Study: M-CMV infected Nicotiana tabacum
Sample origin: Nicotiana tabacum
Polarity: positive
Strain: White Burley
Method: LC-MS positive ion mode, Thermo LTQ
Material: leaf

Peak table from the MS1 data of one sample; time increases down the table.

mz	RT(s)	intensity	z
420.5	252	1.9e4	-
330.4	252	2.6e4	-
642.7	252	2.1e4	-
402.1	253	6.2e4	1
407.2	253	4.9e4	-
94.2	253	3.3e4	-
555.6	253	2.9e4	-
594.3	253	2.7e4	-
819.7	253	4.5e4	1
218.1	253	3.5e4	-
226.2	253	2.8e4	-
853.8	253	1.6e4	-
217.1	254	5.9e4	-
250.1	254	4.2e4	-
341.4	254	2.1e4	-
897.8	254	1.7e4	1
194.1	254	4.6e4	-
523.4	254	2.9e4	-
408.4	254	2.4e4	-
851.8	254	1.9e4	1
255.2	254	1.8e4	-
489.4	254	1.7e4	-
390.3	254	3.5e4	-
343.3	254	2.9e4	-
744.4	254	2.5e4	1
522.3	254	2.2e4	-
240.2	254	1.8e4	-
257.1	254	1.8e4	-
309.1	255	7.3e4	-
303.6	255	3.8e4	-
986.8	255	2.6e4	-
274.0	255	2.3e4	-
828.6	255	2.0e4	1
749.7	255	1.9e4	-
260.1	255	4.7e4	-
375.3	255	2.2e4	-
291.3	255	1.9e4	-
794.5	255	1.8e4	-
367.4	255	1.8e4	-
520.1	255	1.7e4	-
468.6	255	1.7e4	-
395.4	255	1.7e4	-
478.5	255	1.6e4	-
238.1	256	3.6e4	-
361.3	256	1.9e4	-
549.8	256	1.7e4	-
237.2	256	2.0e4	-
362.2	257	3.5e4	-
406.3	257	3.3e4	-
432.4	257	1.8e4	-
333.3	257	1.7e4	-
268.1	257	7.2e4	1
640.1	257	3.9e4	-
433.4	257	3.8e4	-
954.5	257	3.3e4	1
645.6	257	1.9e4	-
346.2	257	1.9e4	-
347.3	257	1.8e4	-
499.8	257	2.0e4	-
418.5	257	1.6e4	-
273.3	257	1.6e4	-
744.2	258	2.1e4	-
323.3	259	6.7e4	1
372.3	260	5.1e4	-
405.3	260	3.8e4	-
226.1	260	3.6e4	-
519.8	260	3.2e4	1
390.2	260	2.8e4	-
471.4	260	2.1e4	-
193.0	260	1.7e4	-
282.2	260	1.5e4	-
488.2	260	5.7e4	1
493.3	260	3.6e4	-
300.3	260	3.3e4	-
494.3	260	2.2e4	-
464.4	260	1.7e4	-
381.4	260	2.2e4	-
315.4	260	2.1e4	-
243.3	260	1.7e4	-
468.0	261	1.5e4	-
352.2	261	4.8e4	1
330.3	261	3.0e4	-
331.3	261	2.7e4	-
839.6	261	2.3e4	-
357.3	262	4.1e4	-
377.3	262	3.0e4	-
518.3	262	1.7e4	-
189.2	262	3.2e4	-
178.1	262	2.6e4	-
334.4	263	5.8e4	1
206.1	263	4.8e4	-
211.2	263	2.9e4	-
751.9	263	1.7e4	-
225.2	263	3.9e4	-
216.2	263	3.6e4	-
358.3	263	2.6e4	-
665.6	263	2.3e4	-
523.6	263	2.2e4	-
777.4	263	1.7e4	-
582.1	264	2.7e4	-
